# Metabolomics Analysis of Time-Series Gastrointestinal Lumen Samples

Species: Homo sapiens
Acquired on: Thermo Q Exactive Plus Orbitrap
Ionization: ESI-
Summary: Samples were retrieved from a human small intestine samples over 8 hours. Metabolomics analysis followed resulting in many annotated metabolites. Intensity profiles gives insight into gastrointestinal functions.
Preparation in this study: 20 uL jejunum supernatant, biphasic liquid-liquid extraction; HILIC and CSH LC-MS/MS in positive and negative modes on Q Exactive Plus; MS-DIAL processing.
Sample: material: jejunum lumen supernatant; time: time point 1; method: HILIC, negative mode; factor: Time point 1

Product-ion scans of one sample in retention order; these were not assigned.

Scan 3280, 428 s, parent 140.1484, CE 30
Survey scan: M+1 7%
1. (57.885,5)
2. (80.287,4)
3. (140.148,100)

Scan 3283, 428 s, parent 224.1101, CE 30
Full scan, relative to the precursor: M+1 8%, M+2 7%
1. (69.489,1)
2. (105.652,1)
3. (140.148,100)
4. (191.564,1)
5. (201.051,2)
6. (201.068,2)

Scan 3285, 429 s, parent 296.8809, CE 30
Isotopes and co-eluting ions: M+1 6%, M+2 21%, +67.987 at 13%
1. (52.383,4)
2. (60.090,4)
3. (79.271,5)
4. (87.565,4)
5. (90.182,4)
6. (128.958,100)
7. (133.478,6)
8. (140.246,4)
9. (158.053,4)
10. (199.402,18)

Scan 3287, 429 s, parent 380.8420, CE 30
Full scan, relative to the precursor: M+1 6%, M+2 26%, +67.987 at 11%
1. (52.899,5)
2. (82.926,5)
3. (128.958,100)
4. (136.174,6)
5. (172.188,8)
6. (198.238,29)
7. (203.192,5)
8. (240.793,5)

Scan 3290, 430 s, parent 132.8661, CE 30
1. (67.291,1)
2. (132.866,100)

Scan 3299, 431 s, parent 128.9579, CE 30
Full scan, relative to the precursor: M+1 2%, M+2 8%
1. (53.413,100)
2. (75.247,94)
3. (114.354,99)

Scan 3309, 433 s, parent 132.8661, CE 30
1. (67.880,1)
2. (132.866,100)

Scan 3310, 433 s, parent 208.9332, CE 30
1. (50.021,87)
2. (53.985,81)
3. (53.990,89)
4. (62.904,100)
5. (63.002,77)
6. (64.947,79)
7. (91.092,84)
8. (93.082,87)
9. (105.078,88)
10. (118.943,82)
11. (127.843,77)
12. (131.043,88)
13. (132.996,83)
14. (133.918,82)
15. (134.145,84)
16. (141.097,91)
17. (142.996,94)
18. (163.851,88)
19. (182.903,87)
20. (189.939,93)
21. (196.798,84)
22. (197.829,88)

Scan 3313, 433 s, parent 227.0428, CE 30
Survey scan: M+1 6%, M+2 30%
1. (52.981,67)
2. (124.894,100)
3. (151.110,85)
4. (200.961,93)

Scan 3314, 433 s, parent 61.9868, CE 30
1. (61.987,100)

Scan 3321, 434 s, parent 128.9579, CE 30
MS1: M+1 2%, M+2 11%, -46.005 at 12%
1. (63.263,100)
2. (86.960,98)

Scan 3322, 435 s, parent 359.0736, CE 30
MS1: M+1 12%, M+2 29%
1. (51.006,28)
2. (93.098,24)
3. (123.075,26)
4. (307.210,30)
5. (359.073,100)

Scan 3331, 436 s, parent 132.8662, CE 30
1. (132.866,100)

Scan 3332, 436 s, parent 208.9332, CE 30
1. (85.092,39)
2. (117.030,50)
3. (146.992,43)
4. (172.957,100)
5. (182.997,46)

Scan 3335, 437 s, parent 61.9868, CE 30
1. (61.987,100)

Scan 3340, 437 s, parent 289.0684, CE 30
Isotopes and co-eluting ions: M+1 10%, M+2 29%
1. (56.017,15)
2. (192.061,17)
3. (193.182,14)
4. (232.923,100)
5. (234.920,56)

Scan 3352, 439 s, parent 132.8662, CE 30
1. (106.799,1)
2. (123.711,1)
3. (132.866,100)

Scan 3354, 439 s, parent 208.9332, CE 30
1. (60.184,22)
2. (70.705,23)
3. (82.269,22)
4. (92.640,25)
5. (97.473,23)
6. (125.724,26)
7. (127.019,23)
8. (172.957,100)
9. (201.537,34)

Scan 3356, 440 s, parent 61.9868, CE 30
1. (61.987,100)

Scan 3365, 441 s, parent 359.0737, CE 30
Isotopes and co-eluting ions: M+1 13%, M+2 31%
1. (51.013,26)
2. (73.980,19)
3. (164.032,23)
4. (202.237,38)
5. (218.146,18)
6. (359.074,100)

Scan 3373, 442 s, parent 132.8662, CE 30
1. (55.063,1)
2. (94.880,1)
3. (132.866,100)

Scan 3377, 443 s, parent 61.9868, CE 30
1. (61.987,100)

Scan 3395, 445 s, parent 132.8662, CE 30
1. (67.103,1)
2. (84.640,1)
3. (132.866,100)

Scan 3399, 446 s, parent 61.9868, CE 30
1. (61.987,100)

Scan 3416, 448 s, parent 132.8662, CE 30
1. (107.889,1)
2. (132.866,100)

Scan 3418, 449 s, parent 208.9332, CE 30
1. (70.508,72)
2. (77.923,73)
3. (123.457,84)
4. (129.991,77)
5. (132.735,74)
6. (201.535,100)

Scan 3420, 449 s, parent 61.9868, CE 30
1. (61.987,100)

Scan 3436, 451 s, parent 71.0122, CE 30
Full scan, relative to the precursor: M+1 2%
1. (51.664,49)
2. (71.012,100)

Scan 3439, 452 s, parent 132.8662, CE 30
1. (51.545,1)
2. (132.866,100)

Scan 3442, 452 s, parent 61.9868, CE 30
1. (61.987,100)
